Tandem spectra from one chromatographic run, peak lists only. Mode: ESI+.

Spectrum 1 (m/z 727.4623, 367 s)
727.4606/100  641.3479/7  642.3577/5  176.0746/2  185.0742/2  257.1333/2  493.1468/2  186.0856/2  354.1904/2  533.7480/2  601.1159/2  354.9512/2  264.1997/2  412.8871/2  481.0622/2  509.8389/2  271.1536/2  669.6557/2  155.0635/2  183.0974/2  422.4130/2  142.0583/2

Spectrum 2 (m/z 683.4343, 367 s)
683.4329/100  597.3254/14  215.0909/7  636.0021/5  341.3444/5  374.9642/5  216.0934/5  184.8901/5  623.3858/5  633.9608/4  243.1159/4  431.8329/4  638.9470/4  680.4836/4  188.0675/4  411.0807/4  287.1516/4  540.4551/4  598.3176/4  171.0636/4  203.9167/4  217.1626/4

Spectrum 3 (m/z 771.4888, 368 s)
771.4907/100  740.2803/15  219.1736/14  102.0920/14  577.1835/14  375.8484/13  420.1987/13  167.9204/12  243.1167/12  566.9861/12  616.1315/12  363.0859/12  227.1178/11  227.9555/11  421.9754/11  456.9298/11  220.9392/11  133.0831/10  419.1304/10  566.1476/10  648.3900/10  341.0576/10

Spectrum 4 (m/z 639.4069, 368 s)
639.4084/100  553.2861/11  201.0730/9  172.0752/9  232.9227/9  614.2112/8  375.1966/8  348.1740/8  388.6509/7  273.8496/7  335.1251/7  174.0495/7  202.0847/7  361.9490/7  200.1020/7  179.1197/7  213.1018/7  276.1270/7  287.1428/7  185.0828/6  257.1339/6  320.1600/6

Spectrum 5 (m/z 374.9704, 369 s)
359.9451/100  288.0107/100  357.9488/69  212.9872/68  290.0077/43  374.9697/36  324.9711/29  214.9840/27  361.9406/27  372.9720/21  184.9907/17  360.9514/15  289.0098/15  358.9488/13  328.9641/13  256.0375/13  322.9813/13  326.9630/12  291.0087/12  255.0287/12  102.0900/11  213.9846/10

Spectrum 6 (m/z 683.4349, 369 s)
683.4343/100  597.3259/10  301.1410/4  271.1535/4  372.9759/3  315.1721/3  111.0383/3  597.0623/3  374.9651/3  406.1626/3  604.0472/3  274.1361/3  125.0609/3  303.1370/3  258.1331/2  262.0935/2  155.0659/2  261.0321/2  598.3322/2  405.1638/2  681.9338/2  255.9472/2

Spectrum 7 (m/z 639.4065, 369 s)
639.4071/100  361.1855/12  301.1403/10  303.1422/6  302.1384/6  362.1848/5  567.3099/5  199.0891/4  290.1150/4  419.2171/4  245.1478/4  272.1164/4  316.0844/4  140.9787/3  357.9510/3  271.1432/3  365.1291/3  513.2394/3  554.2916/3  218.0581/3  540.3068/3  198.1624/3

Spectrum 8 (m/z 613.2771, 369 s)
335.1261/100  301.1390/52  266.7128/23  171.9602/22  177.1173/22  335.1796/21  346.7157/21  250.0555/20  323.0225/19  121.0601/18  528.9716/18  260.1068/17  98.8975/17  291.2280/17  337.1017/17  338.1304/17  151.8973/16  278.8557/16  371.1400/16  334.0728/16  355.0523/15  209.1109/15

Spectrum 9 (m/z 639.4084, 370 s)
639.4039/100  553.2968/9  361.1864/7  127.0354/6  199.0912/6  375.2035/5  257.1362/4  303.1465/4  391.1873/4  111.0381/4  155.0647/3  215.0864/3  301.1368/3  271.1401/3  297.0577/3  362.1972/3  302.1412/3  142.0566/3  171.0810/3  554.3071/3  315.1896/3  222.9821/2

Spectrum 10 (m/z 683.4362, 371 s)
683.4321/100  133.0600/14  243.1200/12  405.1556/11  301.1298/10  188.1110/10  679.4564/10  297.0686/9  159.1146/9  363.0931/9  562.0929/9  279.0517/9  339.8270/9  275.9713/9  87.0373/8  343.1926/8  373.0865/8  199.0878/8  405.2817/8  403.2607/7  111.0466/7  127.0362/7

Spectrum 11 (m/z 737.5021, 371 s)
737.4950/100  301.1340/33  302.1417/27  521.1541/25  535.5240/25  272.0703/23  422.9732/21  455.0890/21  538.9980/21  425.7901/21  327.2250/19  385.0412/19  444.0994/19  479.7878/19  679.1400/19  261.0352/18  735.4971/18  250.1719/17  371.1897/17  372.3333/17  418.7552/17  434.7907/17

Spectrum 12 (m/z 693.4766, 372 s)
693.4749/100  419.1814/13  166.0890/12  690.2808/9  529.2830/9  601.3304/9  304.1952/8  189.9418/8  688.2167/8  349.1959/8  594.2837/8  534.6588/7  314.0847/7  381.8260/7  677.9841/7  438.1634/7  367.1972/7  279.2281/7  626.9838/6  525.2701/6  368.0063/6  565.1202/6

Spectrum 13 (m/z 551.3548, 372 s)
551.3533/100  465.2444/11  466.2403/7  200.1060/5  171.0617/5  354.1341/5  301.1317/5  301.9498/4  155.0636/4  411.9447/4  549.2590/3  317.8173/3  215.0884/3  441.1474/3  505.1888/3  549.6183/3  253.1337/3  271.1553/3  142.0533/3  187.0888/3  518.2187/3  549.3197/3

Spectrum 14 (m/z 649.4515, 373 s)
649.4488/100  517.2950/4  145.0104/4  492.9038/4  630.6475/4  364.7756/4  311.2938/4  345.1721/4  439.1140/4  354.9737/3  463.0771/3  437.8803/3  471.1645/3  490.2604/3  133.0578/3  634.8833/3  508.2986/3  385.0728/3  538.5550/3  175.1251/3  480.8134/3  93.0696/3

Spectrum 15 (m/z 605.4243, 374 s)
605.4213/100  437.2313/5  330.2025/3  601.3551/3  229.2767/3  561.7376/3  435.9499/3  382.8029/3  185.1311/3  452.1602/3  521.2000/3  344.8875/3  466.8325/3  473.7517/3  416.0514/3  229.0899/2  399.1706/2  512.2236/2  520.9637/2  129.9854/2  303.8969/2  571.3025/2

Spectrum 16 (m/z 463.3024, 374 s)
463.3023/100  377.1812/13  446.0987/12  139.9618/10  244.1330/9  364.1866/9  292.1052/9  336.0440/9  392.7860/9  185.1176/8  200.0611/8  445.3423/8  378.1905/8  458.4969/8  98.0364/8  199.0884/8  259.0583/8  339.2368/8  341.8668/8  183.9144/8  357.1446/7  389.6876/7

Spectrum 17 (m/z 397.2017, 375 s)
119.0845/100  135.0841/80  240.0112/52  74.9629/43  268.1451/42  210.2465/40  341.0617/40  210.9080/39  128.0614/38  136.0756/38  105.0677/37  296.1228/37  107.0825/36  218.0700/35  179.1357/34  331.2051/34  133.0656/33  154.9569/33  246.1118/33  338.1709/33  121.0645/32  157.0976/32

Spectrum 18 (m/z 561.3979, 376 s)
561.3945/100  220.9354/8  480.3855/4  153.9748/4  219.1675/4  527.7545/4  138.0913/3  155.0014/3  497.1015/3  518.3046/3  278.9121/3  307.2089/3  405.0134/3  394.2019/3  519.2476/3  266.1929/3  354.9435/3  393.2001/3  401.1891/3  559.7718/3  400.1930/3  464.7831/3

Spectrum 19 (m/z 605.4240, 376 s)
605.4246/100  315.1933/96  243.1387/21  332.0603/20  269.8228/18  316.1908/18  269.8817/17  301.1513/16  275.8954/16  450.8065/16  317.1752/15  429.1772/14  579.0687/14  302.1400/14  358.0740/14  421.1945/14  523.7383/14  282.1263/13  382.2694/13  162.0721/13  593.0129/13  414.0804/12

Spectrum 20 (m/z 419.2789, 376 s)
419.2786/100  293.1373/14  237.1396/11  339.0827/10  289.1440/10  401.2848/10  219.1823/10  221.0663/10  382.0242/10  171.0661/9  253.2920/9  105.9140/9  138.9979/9  325.1645/9  184.0952/9  283.2502/9  137.0967/9  298.9207/9  373.2519/9  193.0874/8  361.2599/8  199.0038/8

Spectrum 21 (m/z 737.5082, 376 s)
664.2272/100  283.8401/96  506.9349/85  297.9132/84  214.9507/80  403.8686/80  617.4857/80  135.0049/75  371.6501/75  435.8249/75  608.6984/75  363.2602/73  444.3890/73  641.5555/73  477.7628/71  358.9672/67  369.2481/65  381.1689/65  405.1777/65  456.1385/65  548.1446/64  105.9222/62

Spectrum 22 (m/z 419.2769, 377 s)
419.2754/100  293.1359/22  123.9149/17  348.1774/15  188.1492/14  211.1188/14  322.2216/14  321.2148/13  275.0892/12  313.2491/12  253.0639/11  377.1535/11  182.0591/10  239.0991/10  333.1589/10  339.8930/10  295.1985/10  323.8887/10  233.1048/10  256.8810/10  212.8808/9  369.3589/9

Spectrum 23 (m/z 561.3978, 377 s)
561.3961/100  335.8466/22  559.3694/17  215.1024/16  510.0587/16  291.8328/15  330.7594/15  419.0322/15  474.2235/15  303.1961/14  372.1490/14  380.2755/14  465.1048/14  513.3093/13  145.9033/13  240.2732/13  267.1517/13  461.3137/12  545.9564/12  517.2220/12  167.0650/12  456.1937/12

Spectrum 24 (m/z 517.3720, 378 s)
517.3661/100  509.7844/10  215.0177/10  365.0071/10  294.9522/8  191.1093/8  255.9760/8  476.1455/8  365.2809/7  325.1148/7  458.8777/7  223.1218/7  448.2910/7  411.8757/7  186.7920/7  255.8770/7  136.0708/6  295.1232/6  349.1884/6  172.1716/6  250.1750/6  283.0223/6

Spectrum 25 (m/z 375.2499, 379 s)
102.0939/100  132.9980/63  284.1955/63  234.9317/53  121.0140/51  273.1383/51  288.0133/51  302.1987/49  121.0819/47  305.1226/46  305.9436/46  361.9379/46  372.3256/46  123.1196/45  312.2916/45  93.0675/43  226.9466/43  368.3535/43  196.9984/42  307.0273/39  311.2899/38  330.1008/38

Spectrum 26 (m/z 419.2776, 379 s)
419.2717/100  186.9171/21  361.8312/19  321.9786/19  413.2381/18  145.0870/18  229.1107/18  305.7139/18  231.0974/17  292.2171/17  95.9311/17  209.2201/17  199.0655/16  155.0683/16  235.8692/16  365.2087/16  341.2271/15  125.0608/15  401.1729/15  260.0745/14  314.1762/14  210.9019/14

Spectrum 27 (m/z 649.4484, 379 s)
649.4500/100  295.0582/14  292.7992/13  266.0824/12  360.9836/12  434.1891/12  407.1992/12  339.0825/12  441.1805/11  280.1966/11  392.2334/11  197.0794/11  195.0560/10  500.2749/9  376.9525/9  296.0403/9  544.2787/9  295.3694/9  359.0538/8  481.8084/8  483.7984/8  369.3359/8

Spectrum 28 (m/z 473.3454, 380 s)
473.3406/100  400.0314/10  107.8627/10  257.9859/10  199.0542/9  156.8929/9  170.9879/9  189.1251/9  355.8363/9  417.9246/8  105.0696/8  196.1194/8  357.2344/8  129.9830/8  149.9069/8  149.1330/7  387.2274/7  428.4103/7  139.0753/7  166.9467/7  256.8841/7  299.0100/7

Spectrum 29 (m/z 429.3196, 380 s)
429.3159/100  134.0975/7  303.3451/7  306.0655/6  184.8872/6  287.3550/6  163.0783/6  316.9802/6  162.8902/6  286.9536/6  361.7214/6  402.4576/6  145.0486/5  261.1220/5  290.9392/5  282.1891/5  411.8474/5  157.1049/5  171.9888/5  213.0435/5  308.7247/5  359.1594/5

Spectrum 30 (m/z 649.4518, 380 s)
649.4536/100  124.9517/39  410.7979/39  436.9057/38  304.0006/36  330.2563/36  351.1474/36  365.2049/36  443.2943/36  302.1260/34  560.6902/33  411.2821/31  622.2327/31  624.8719/29  646.5104/29  233.0379/28  443.1770/28  502.7979/26  292.9826/26  337.1354/26  603.2057/26  121.1016/24

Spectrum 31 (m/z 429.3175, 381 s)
429.3141/100  145.0453/19  259.0419/14  242.2021/12  173.0005/12  223.0920/12  279.1713/11  197.0961/11  233.0622/11  311.2863/11  321.1576/11  363.1726/11  367.1854/11  427.3521/11  397.4897/10  93.0675/10  216.9630/10  230.1512/10  322.9757/10  197.0067/10  202.1031/10  123.1163/9

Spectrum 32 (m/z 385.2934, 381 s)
385.2878/100  343.9294/21  198.9840/20  258.0402/20  371.9656/20  327.3581/20  291.0614/19  202.1071/19  99.0123/18  357.9457/18  123.1185/17  302.1640/17  372.9749/17  66.8962/16  125.0941/16  157.0874/16  344.9314/16  302.0222/15  316.2151/15  368.3420/15  311.1599/14  136.1148/14

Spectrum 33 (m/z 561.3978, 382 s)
561.3950/100  316.2010/11  434.1973/11  447.8654/10  135.0048/10  220.9367/10  133.0575/9  171.0660/9  233.0895/9  283.2667/9  409.0045/9  413.8371/9  409.8382/9  426.7639/9  401.9306/8  499.8341/8  532.6167/8  501.0854/8  316.8560/8  339.8379/8  89.8884/8  344.8427/8

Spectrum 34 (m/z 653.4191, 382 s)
653.4188/100  650.4473/45  385.2910/42  172.0932/37  382.2302/36  334.1671/36  171.0582/35  389.2235/35  483.2643/34  139.0729/33  215.0673/33  243.9337/33  296.0505/33  395.9832/32  518.3269/30  319.9353/29  370.2966/28  175.9477/27  356.6740/27  413.2623/27  271.1157/26  182.0832/25

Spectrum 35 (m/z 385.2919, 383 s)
385.2921/100  323.0542/24  239.1296/19  273.9985/18  74.0676/17  343.9411/17  279.2310/16  359.0120/16  310.3212/16  310.9140/16  198.1256/15  308.9238/15  329.2224/15  340.0211/15  171.0815/14  283.2591/14  152.8873/14  325.9729/14  121.0774/13  341.1557/13  369.1673/13  370.1125/13

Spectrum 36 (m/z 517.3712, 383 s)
517.3677/100  168.9068/10  109.1044/9  406.0951/9  259.1603/9  198.1565/8  310.3001/8  101.9450/8  301.1302/8  413.4199/8  276.0570/7  121.0905/7  203.1439/7  371.0206/7  193.0235/7  515.3491/7  97.0984/7  249.1338/7  128.9501/6  323.1329/6  359.1892/6  400.0013/6

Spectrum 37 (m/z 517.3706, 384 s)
517.3666/100  219.1584/18  121.1015/17  301.1302/17  235.1298/17  321.1288/17  304.8303/16  344.8978/15  222.0407/15  279.1245/15  136.9194/14  203.9646/14  163.1010/13  226.9434/13  307.1282/13  315.1857/13  258.8976/13  405.1410/12  311.3072/11  330.8422/11  312.3018/11  322.8610/11

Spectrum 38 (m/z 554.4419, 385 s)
340.3182/100  283.2598/39  123.1179/25  341.3206/21  102.0914/12  284.2579/12  342.3200/9  398.4543/7  133.0540/7  121.9572/7  301.1440/7  125.1274/7  219.2468/7  255.2881/7  282.9885/7  367.3428/7  115.0342/6  299.9673/6  273.2301/6  158.9162/6  300.2932/6  340.1859/6

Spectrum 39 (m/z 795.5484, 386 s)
795.5367/100  349.1729/11  132.9796/10  585.2488/10  399.7349/10  273.0790/9  319.7964/9  102.0938/9  203.1554/8  552.1777/8  107.9619/8  315.1612/8  440.9379/8  719.4321/8  275.7001/7  380.8771/7  280.1765/7  329.2514/7  614.6148/7  793.5085/6  333.1998/6  406.2918/6

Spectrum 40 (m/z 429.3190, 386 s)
429.3137/100  191.1835/10  167.0701/10  107.9702/9  286.0472/9  157.9492/9  232.1029/9  343.9819/9  260.9482/8  139.0072/8  289.9858/8  299.2302/8  159.1020/7  214.1633/7  308.8644/7  397.3507/7  215.1607/7  301.1338/7  332.6732/7  367.2159/7  336.8722/7  412.7647/7

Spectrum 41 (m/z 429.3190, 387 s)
325.2045/100  232.8677/92  356.8093/88  161.0815/85  145.0557/83  151.0349/81  214.1517/81  145.0390/80  155.0732/80  180.9730/77  232.1969/75  110.0546/74  183.8979/74  202.0957/71  174.9116/69  358.1942/69  172.1010/68  178.0582/68  253.7767/68  311.3039/68  385.2128/66  186.1233/65

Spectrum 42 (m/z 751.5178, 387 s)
751.5153/100  709.3763/6  550.4019/4  712.3707/4  523.2006/4  576.8097/4  342.8275/4  349.1881/4  418.9016/4  575.3717/4  651.5453/4  603.0393/4  427.8459/3  570.3030/3  650.1287/3  170.0807/3  630.1568/3  749.4706/3  653.3197/3  695.3393/3  355.1194/3  583.7331/3

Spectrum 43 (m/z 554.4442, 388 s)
340.3140/100  123.1169/41  552.3574/37  98.9746/29  69.0838/27  291.8327/26  284.2601/26  202.1099/23  280.9866/23  216.9395/22  191.0983/22  250.1466/22  349.2811/20  288.9361/19  414.7891/19  341.3223/19  377.2190/19  182.9302/18  283.2614/18  308.8610/18  329.1648/17  267.1776/17

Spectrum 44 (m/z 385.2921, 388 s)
385.2879/100  155.9195/15  102.0657/14  163.1901/13  246.8020/13  67.0786/13  196.0831/12  160.1078/12  245.1102/12  345.1901/12  328.8867/11  109.0629/11  137.1082/11  338.4083/10  207.0492/10  321.0755/10  210.9308/10  321.1326/10  327.0772/9  172.0097/9  202.9767/9  311.2863/9

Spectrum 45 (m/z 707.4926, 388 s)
707.4863/100  373.2018/4  202.0873/4  646.6622/3  150.0581/3  621.4137/3  569.7377/3  660.8250/3  183.8062/3  283.1529/3  352.2074/3  610.4328/3  332.8586/3  129.9853/3  421.8604/3  644.8716/3  291.2278/3  484.9811/3  669.4077/3  268.8689/2  271.9586/2  380.4307/2

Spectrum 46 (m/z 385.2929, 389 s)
385.2895/100  331.1830/15  365.1440/14  285.0619/14  149.1184/13  195.1366/13  313.1715/12  123.1141/12  202.1043/11  263.1554/11  259.1124/11  194.9031/11  140.1854/10  207.0406/10  251.1866/10  256.7469/9  263.0650/9  283.0390/9  315.1083/9  208.1304/9  287.2200/9  183.0999/9

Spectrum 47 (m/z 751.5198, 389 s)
751.5129/100  709.3697/37  529.3833/13  297.9165/13  166.1593/11  419.1747/11  240.9214/10  194.9365/9  649.6620/9  711.3728/9  155.9519/8  281.3505/8  492.2318/8  571.2019/8  693.3481/8  208.8949/7  422.3087/7  520.1821/7  655.3208/7  573.0825/7  696.3387/7  749.4272/7

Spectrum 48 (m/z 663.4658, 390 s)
663.4639/100  309.1993/4  481.2632/3  310.2129/2  240.8412/2  230.9885/2  108.0509/2  293.1366/2  439.1971/2  518.0418/2  524.2623/2  451.0347/2  157.0950/2  311.8311/2  482.2821/2  653.0557/2  308.9521/2  577.3505/2  207.1066/2  221.1462/2  661.0966/2  269.9406/2

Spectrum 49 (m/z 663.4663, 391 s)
663.4632/100  310.2046/5  481.2560/5  309.2116/3  377.1706/3  649.5766/3  529.2878/3  329.1328/2  338.7421/2  568.3852/2  297.2473/2  463.8742/2  385.1314/2  549.0027/2  147.0501/2  217.9877/2  398.3002/2  309.0931/2  478.6729/2  542.2520/2  181.1205/2  250.1879/2

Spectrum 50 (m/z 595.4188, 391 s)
309.2023/100  310.2066/38  220.9245/9  311.2517/9  592.4658/9  307.1498/8  252.8679/8  311.2798/8  377.1887/8  411.8924/8  128.9504/8  271.1455/7  322.0540/7  503.2806/7  551.4399/7  133.0877/7  413.9835/7  184.8766/7  427.0648/7  494.0224/7  312.9184/6  357.0769/6

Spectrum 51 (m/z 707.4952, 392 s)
379.0813/100  454.1431/68  669.0224/68  420.1783/65  107.9642/64  205.1265/60  465.6979/59  455.3655/56  590.4424/56  370.2052/52  669.4395/52  377.1539/51  406.7581/51  620.4672/51  304.8588/49  322.1147/49  340.0842/49  457.2363/46  218.9114/44  554.8619/43  639.4352/43  236.8885/41

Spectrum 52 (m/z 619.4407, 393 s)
619.4381/100  437.2309/5  460.3612/2  518.1825/2  448.8690/2  558.9388/2  424.1984/2  233.1840/2  437.0268/2  322.9153/2  351.2335/2  442.5282/2  477.9023/2  539.2387/2  259.1607/1  602.1948/1  446.0733/1  152.9466/1  329.2519/1  548.2007/1  412.8421/1  413.2628/1

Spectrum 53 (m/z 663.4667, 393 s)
663.4646/100  377.1654/14  133.1037/12  356.1071/11  264.9248/9  445.2750/9  481.2280/9  443.6846/9  158.9315/8  288.9196/8  435.8625/8  309.1938/8  376.8446/8  495.2599/8  660.4778/8  527.1376/8  481.2586/7  496.2368/7  619.2182/7  140.0395/7  389.3536/7  344.2261/6

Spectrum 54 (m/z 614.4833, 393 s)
133.0864/100  532.0800/76  338.0976/70  406.2563/70  299.0688/67  301.1342/67  329.2374/66  503.3564/65  414.8221/58  610.1924/58  195.1201/57  409.2546/56  612.8947/53  265.8197/51  370.3561/51  199.0741/49  305.9439/49  368.3959/49  311.2979/48  418.2628/48  259.7378/46  300.9097/46

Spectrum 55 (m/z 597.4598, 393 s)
177.1084/100  133.0797/50  594.3449/50  243.0798/46  299.1239/46  228.1027/42  187.1133/40  195.0951/40  376.9915/39  274.1395/37  291.9351/35  505.3276/35  309.2004/32  571.8448/32  212.9275/31  234.1150/30  251.1080/30  310.2131/30  370.2434/30  385.1547/30  595.2838/30  595.3705/30

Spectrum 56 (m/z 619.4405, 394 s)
619.4397/100  423.1804/5  450.5400/5  114.9309/5  239.0160/5  333.9197/5  605.5054/5  267.8353/5  520.2229/5  266.7516/5  347.2902/5  468.7520/5  329.1035/4  333.8834/4  487.8213/4  438.2381/4  475.1905/4  547.0730/4  276.0639/4  392.4739/4  437.2421/4  131.0950/4

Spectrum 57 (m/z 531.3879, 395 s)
531.3840/100  349.1913/8  300.8716/3  319.9710/3  443.3573/3  349.1176/3  529.5667/3  490.1982/3  83.0109/3  479.2430/3  399.1663/3  204.9097/3  224.0207/3  490.1013/3  248.9111/3  364.7791/3  244.0970/3  303.1129/3  509.7396/3  309.1960/2  458.0704/2  238.8714/2

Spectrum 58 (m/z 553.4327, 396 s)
551.3554/100  151.0937/94  197.2024/94  133.0839/92  119.0970/88  297.1990/88  519.7964/88  143.0825/87  210.9396/87  271.8898/87  107.9682/85  399.8346/85  494.1945/81  184.8873/77  273.1351/75  205.0892/73  289.1596/73  187.0996/69  117.9594/67  120.0809/67  312.3022/65  277.8228/63

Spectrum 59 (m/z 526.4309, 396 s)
133.0826/100  365.1555/82  489.8237/71  177.0637/59  368.2161/59  312.2178/58  524.3579/58  120.0067/55  178.1194/54  284.0916/54  327.1942/54  259.9526/51  252.8803/46  339.7720/46  402.2182/46  218.1285/45  268.1482/45  313.9365/45  485.0996/45  171.1181/44  269.2019/44  369.2060/44

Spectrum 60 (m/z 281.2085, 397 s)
149.0244/100  121.0315/59  95.0869/50  150.0239/41  156.0837/41  108.0840/39  145.0174/36  157.0799/35  159.0795/35  175.9134/34  113.9664/33  176.8915/33  172.1089/32  224.1377/31  257.1266/29  163.1088/27  93.0407/25  238.1152/24  150.1190/18

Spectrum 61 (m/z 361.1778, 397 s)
133.0635/100  103.0454/37  345.9303/35  198.9812/30  275.0034/28  232.9772/28  189.1243/27  273.9835/26  301.1961/26  343.9230/26  301.1477/25  347.9322/25  202.9229/24  134.0698/24  300.0814/24  175.1407/22  346.9342/22  302.1572/21  275.9879/19  242.1000/12  174.8116/3

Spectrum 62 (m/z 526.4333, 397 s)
133.0835/100  430.0392/79  250.1750/71  523.0460/61  372.1528/59  151.9708/58  309.2035/58  173.1288/56  393.7486/55  196.1082/54  188.0673/51  191.9467/51  115.1402/48  193.1482/46  320.1205/45  503.3916/45  191.0901/44  363.2031/44  482.3329/44  144.0889/43  311.2443/43  447.1624/41

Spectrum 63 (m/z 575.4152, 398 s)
575.4089/100  171.1155/65  138.0585/55  343.8418/53  145.0918/51  207.0550/48  489.9337/48  275.9647/43  339.8233/43  537.4233/42  279.7703/41  119.9566/38  303.8896/38  309.9079/38  515.2863/38  279.2545/35  374.2176/34  434.2181/34  156.8804/33  192.0902/33  516.8870/33  189.1197/31

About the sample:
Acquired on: maXis
Study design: A library of known pharmacologically active compounds was pooled by plate row and analysed by LC-MS/MS to build reference spectra for a spectral library. Each run holds a pool of compounds from one library stock plate, with no biological comparison.
Extract: methanol
Dose: 10 µM
Run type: standard
Data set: NIH Pharmacologically Active Library
Repository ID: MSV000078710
